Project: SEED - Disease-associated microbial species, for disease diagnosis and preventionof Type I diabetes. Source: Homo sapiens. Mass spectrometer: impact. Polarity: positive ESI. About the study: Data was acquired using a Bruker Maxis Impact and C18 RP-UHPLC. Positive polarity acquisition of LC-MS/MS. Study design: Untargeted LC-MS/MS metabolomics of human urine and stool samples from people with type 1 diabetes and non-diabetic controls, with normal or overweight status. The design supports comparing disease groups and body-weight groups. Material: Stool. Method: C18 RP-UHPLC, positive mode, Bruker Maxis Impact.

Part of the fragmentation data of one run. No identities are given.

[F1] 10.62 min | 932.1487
932.145 / 100
930.630 / 15
904.131 / 3
903.633 / 9
903.126 / 25
902.623 / 26
792.600 / 2
621.416 / 2
226.952 / 3
117.093 / 1

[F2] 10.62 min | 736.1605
736.162 / 100
733.722 / 15
733.451 / 13
732.966 / 14
719.220 / 8
718.960 / 11
362.929 / 8
226.952 / 45
216.924 / 10
158.965 / 11

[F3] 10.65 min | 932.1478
932.144 / 100
930.631 / 9
930.564 / 1
903.615 / 1
903.122 / 3
902.617 / 4
737.497 / 1
679.453 / 1
505.331 / 1
226.950 / 1

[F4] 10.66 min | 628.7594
628.759 / 100
447.291 / 1
438.285 / 1

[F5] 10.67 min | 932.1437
932.144 / 100
930.636 / 8
903.118 / 1
902.627 / 1
795.543 / 1
679.453 / 1
621.416 / 1
563.373 / 1
505.333 / 1
117.091 / 1

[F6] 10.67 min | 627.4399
621.423 / 45
563.371 / 78
505.334 / 50
447.299 / 61
438.292 / 72
409.271 / 56
389.253 / 45
226.951 / 100
216.924 / 58
158.966 / 44

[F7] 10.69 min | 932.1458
932.144 / 100
930.635 / 5
903.118 / 1
795.536 / 1
679.455 / 1
621.413 / 1
563.377 / 1
505.334 / 1
447.297 / 1

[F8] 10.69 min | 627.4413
621.412 / 48
563.373 / 38
505.336 / 57
496.330 / 36
447.293 / 74
438.287 / 51
409.268 / 41
389.252 / 46
226.952 / 100
216.924 / 59

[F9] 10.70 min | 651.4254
630.095 / 11
629.763 / 32
629.428 / 59
629.095 / 100
628.760 / 92
628.423 / 5
628.086 / 5
338.108 / 14
337.105 / 61
226.953 / 4

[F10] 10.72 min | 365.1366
365.137 / 100
363.211 / 5
363.179 / 3
243.100 / 7
226.953 / 16
158.965 / 43
90.977 / 59

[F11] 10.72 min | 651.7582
649.434 / 4
630.098 / 10
629.763 / 34
629.430 / 75
629.095 / 100
628.761 / 99
628.428 / 4
338.106 / 9
337.105 / 45
226.954 / 7

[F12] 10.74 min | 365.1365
365.136 / 100
363.219 / 2
243.099 / 6
226.951 / 12
163.077 / 3
158.965 / 27
105.031 / 3
90.977 / 40

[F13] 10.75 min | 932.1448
932.145 / 100
930.637 / 2
795.543 / 1
737.500 / 1
679.459 / 1
621.426 / 1
563.372 / 1
505.336 / 1
447.291 / 1
389.252 / 1

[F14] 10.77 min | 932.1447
932.145 / 100
930.640 / 1
795.535 / 1
737.502 / 1
679.459 / 1
621.419 / 1
563.375 / 1
505.336 / 1
447.294 / 1
389.253 / 1

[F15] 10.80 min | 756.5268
756.530 / 100
754.993 / 3
754.504 / 2
753.492 / 3
525.364 / 3
496.338 / 2
416.319 / 2
341.282 / 2
226.952 / 5
158.964 / 2

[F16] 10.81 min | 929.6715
795.546 / 69
737.497 / 100
679.461 / 90
621.422 / 72
563.378 / 97
505.338 / 84
447.293 / 88
389.253 / 73
175.134 / 73
117.091 / 95

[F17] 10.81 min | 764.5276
764.527 / 100
762.752 / 4
761.165 / 3
629.100 / 3
496.840 / 3
467.314 / 3
438.293 / 4
226.954 / 13
218.920 / 3
90.978 / 4

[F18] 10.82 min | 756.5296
756.531 / 100
755.007 / 3
754.758 / 2
754.496 / 2
753.479 / 4
438.290 / 2
416.320 / 3
341.290 / 2
226.951 / 5
216.922 / 1

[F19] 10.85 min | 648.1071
648.108 / 100
629.762 / 2
629.432 / 8
629.096 / 18
628.761 / 18
409.274 / 2
338.109 / 2
337.104 / 13
226.954 / 1
164.922 / 2

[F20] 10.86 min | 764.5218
764.526 / 100
741.502 / 3
741.178 / 3
740.840 / 4
499.375 / 4
467.313 / 2
226.952 / 11
218.922 / 3
216.923 / 4
158.965 / 3

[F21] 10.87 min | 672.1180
672.114 / 58
648.780 / 48
648.444 / 100
648.110 / 86
647.763 / 18
647.437 / 24
629.099 / 18
606.500 / 26
226.952 / 28
158.968 / 19

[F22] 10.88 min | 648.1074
648.108 / 100
629.765 / 2
629.427 / 4
629.095 / 7
628.761 / 8
467.310 / 1
447.289 / 1
338.109 / 1
337.106 / 9
226.955 / 1

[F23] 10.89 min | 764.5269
764.526 / 100
741.170 / 4
740.830 / 3
525.352 / 2
499.375 / 6
496.328 / 2
226.952 / 12
218.922 / 2
216.923 / 4
158.964 / 3

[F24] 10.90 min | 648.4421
648.443 / 100
629.436 / 1
629.098 / 2
628.759 / 2
621.417 / 1
467.314 / 1
447.291 / 1
438.287 / 1
338.110 / 1
337.106 / 5

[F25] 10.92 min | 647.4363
647.436 / 100
629.094 / 13
628.759 / 14
621.423 / 8
505.333 / 9
467.311 / 8
447.296 / 10
409.264 / 9
389.251 / 10
337.106 / 41

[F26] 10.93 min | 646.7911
621.420 / 30
563.375 / 23
505.332 / 21
467.308 / 21
447.293 / 31
438.287 / 31
409.265 / 33
389.251 / 22
337.106 / 100
313.200 / 18

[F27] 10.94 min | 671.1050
667.944 / 4
667.691 / 4
649.446 / 12
649.114 / 28
648.776 / 65
648.443 / 100
648.108 / 94
647.442 / 4
265.962 / 5
226.953 / 5

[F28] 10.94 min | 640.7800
639.095 / 30
638.762 / 71
638.425 / 100
638.095 / 61
447.290 / 19
438.292 / 16
409.269 / 27
389.256 / 24
226.953 / 16
186.126 / 18

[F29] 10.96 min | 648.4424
648.443 / 100
621.415 / 1
563.375 / 1
505.335 / 1
447.291 / 1
409.267 / 1
389.252 / 1
337.106 / 2

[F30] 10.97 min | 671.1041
667.939 / 3
649.446 / 12
649.111 / 32
649.047 / 3
648.777 / 71
648.443 / 100
648.107 / 92
647.773 / 3
647.435 / 4
265.963 / 3

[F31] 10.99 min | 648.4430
648.443 / 100
621.419 / 1
447.293 / 1
438.289 / 1
409.270 / 1
337.106 / 1

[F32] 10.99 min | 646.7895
621.416 / 62
563.379 / 47
505.335 / 59
467.312 / 52
447.292 / 72
438.794 / 41
438.291 / 67
409.270 / 69
389.252 / 60
337.106 / 100

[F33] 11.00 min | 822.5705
822.570 / 100
820.877 / 4
820.220 / 5
819.883 / 11
819.550 / 19
819.218 / 29
818.880 / 19
804.544 / 4
786.045 / 3
226.951 / 9

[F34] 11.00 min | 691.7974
691.797 / 74
689.954 / 32
689.703 / 43
689.450 / 20
649.113 / 32
648.780 / 71
648.441 / 96
648.109 / 100
226.952 / 77
216.923 / 37

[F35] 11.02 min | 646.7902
621.416 / 66
563.377 / 55
505.335 / 51
467.309 / 53
447.293 / 73
438.291 / 56
409.269 / 67
389.253 / 85
380.247 / 49
337.105 / 100

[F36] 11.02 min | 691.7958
691.798 / 64
689.952 / 32
689.702 / 36
689.456 / 25
649.112 / 33
648.779 / 62
648.443 / 88
648.107 / 100
226.953 / 76
216.924 / 41

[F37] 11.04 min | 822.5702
822.573 / 100
819.888 / 10
819.549 / 19
819.217 / 27
818.881 / 14
804.213 / 4
786.052 / 6
785.555 / 5
226.952 / 10
216.925 / 4

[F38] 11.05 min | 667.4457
667.451 / 20
665.440 / 2
649.443 / 5
649.112 / 19
648.777 / 54
648.443 / 100
648.330 / 2
648.109 / 95
226.952 / 5
158.966 / 3

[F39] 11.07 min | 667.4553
667.453 / 38
649.778 / 3
649.446 / 6
649.111 / 24
648.779 / 54
648.443 / 98
648.345 / 2
648.108 / 100
226.952 / 6
158.966 / 4

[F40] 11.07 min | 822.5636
822.569 / 100
819.886 / 10
819.551 / 17
819.216 / 24
818.880 / 10
804.547 / 4
804.202 / 3
786.051 / 4
785.549 / 5
226.951 / 8

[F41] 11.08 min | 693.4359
691.798 / 100
691.463 / 99
667.790 / 23
667.454 / 28
649.115 / 27
648.779 / 53
648.446 / 85
648.107 / 58
226.953 / 57
216.924 / 33

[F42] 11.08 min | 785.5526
785.550 / 100
783.877 / 4
783.541 / 6
783.196 / 5
765.202 / 7
764.861 / 14
764.525 / 31
764.193 / 18
513.389 / 5
226.953 / 12

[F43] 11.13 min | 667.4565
667.455 / 100
664.463 / 2
649.438 / 2
649.112 / 4
648.776 / 14
648.443 / 29
648.360 / 1
648.107 / 28
447.291 / 1
226.951 / 3

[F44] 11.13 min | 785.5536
785.551 / 100
783.880 / 14
783.535 / 14
765.184 / 9
764.864 / 20
764.525 / 30
764.196 / 31
760.517 / 6
513.391 / 11
226.952 / 19

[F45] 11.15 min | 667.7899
667.790 / 100
649.440 / 1
649.113 / 2
648.776 / 6
648.444 / 13
648.107 / 12
438.285 / 1
409.265 / 1
226.953 / 2
158.964 / 1

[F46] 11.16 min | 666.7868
666.784 / 100
663.465 / 8
649.110 / 9
648.778 / 25
648.441 / 64
648.111 / 68
505.334 / 6
265.963 / 6
226.953 / 16
158.965 / 8

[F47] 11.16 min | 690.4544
668.458 / 32
668.125 / 61
667.791 / 100
667.454 / 85
667.115 / 12
666.786 / 12
648.443 / 13
648.112 / 12
226.953 / 21
216.926 / 13

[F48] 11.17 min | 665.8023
663.459 / 52
663.191 / 15
648.770 / 27
648.445 / 77
648.111 / 100
525.350 / 18
447.294 / 16
389.251 / 27
226.952 / 54
158.964 / 19

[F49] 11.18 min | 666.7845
666.782 / 100
649.114 / 7
648.775 / 19
648.444 / 38
648.107 / 36
621.420 / 7
505.337 / 6
438.290 / 6
409.272 / 7
226.953 / 13

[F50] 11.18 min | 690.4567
668.793 / 12
668.457 / 34
668.125 / 74
667.789 / 95
667.455 / 100
667.122 / 10
666.782 / 12
648.443 / 7
226.953 / 20
216.923 / 6

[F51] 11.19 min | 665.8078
663.691 / 37
663.458 / 80
648.438 / 71
648.105 / 100
621.419 / 42
505.335 / 48
438.284 / 48
389.251 / 49
226.952 / 78
158.966 / 43

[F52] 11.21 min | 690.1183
669.125 / 3
668.794 / 11
668.458 / 32
668.124 / 61
667.789 / 100
667.455 / 78
667.118 / 3
666.782 / 3
226.951 / 8
216.924 / 5

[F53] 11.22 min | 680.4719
678.947 / 12
678.699 / 18
678.442 / 14
621.419 / 17
505.333 / 11
447.293 / 14
389.252 / 12
366.140 / 18
365.135 / 100
337.105 / 51

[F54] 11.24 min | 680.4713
680.465 / 19
678.444 / 16
621.418 / 25
541.422 / 23
447.292 / 21
366.140 / 21
365.138 / 100
337.106 / 48
287.199 / 22
226.953 / 19

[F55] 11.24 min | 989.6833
989.687 / 100
621.427 / 1
447.903 / 1
447.299 / 1
430.910 / 1
362.929 / 2
265.966 / 1
226.954 / 2
158.965 / 1
157.124 / 1

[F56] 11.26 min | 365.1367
365.138 / 100
243.096 / 4
226.952 / 28
161.019 / 6
158.964 / 55
90.977 / 78

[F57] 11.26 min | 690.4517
687.134 / 2
669.120 / 4
668.793 / 14
668.460 / 33
668.125 / 72
667.790 / 100
667.456 / 97
620.519 / 2
226.952 / 5
216.926 / 3

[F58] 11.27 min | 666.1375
663.465 / 83
621.418 / 62
563.373 / 60
505.337 / 73
467.308 / 63
447.293 / 76
438.286 / 72
409.267 / 100
389.252 / 95
226.951 / 63

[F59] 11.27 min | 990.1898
990.188 / 100
988.685 / 1
982.234 / 1
795.545 / 1
679.455 / 1
622.423 / 1
563.369 / 1
447.901 / 1
430.909 / 1
226.953 / 3

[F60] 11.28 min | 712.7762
711.144 / 91
710.975 / 13
710.810 / 51
693.456 / 15
686.809 / 14
668.792 / 18
668.453 / 22
668.127 / 82
667.788 / 100
667.456 / 86
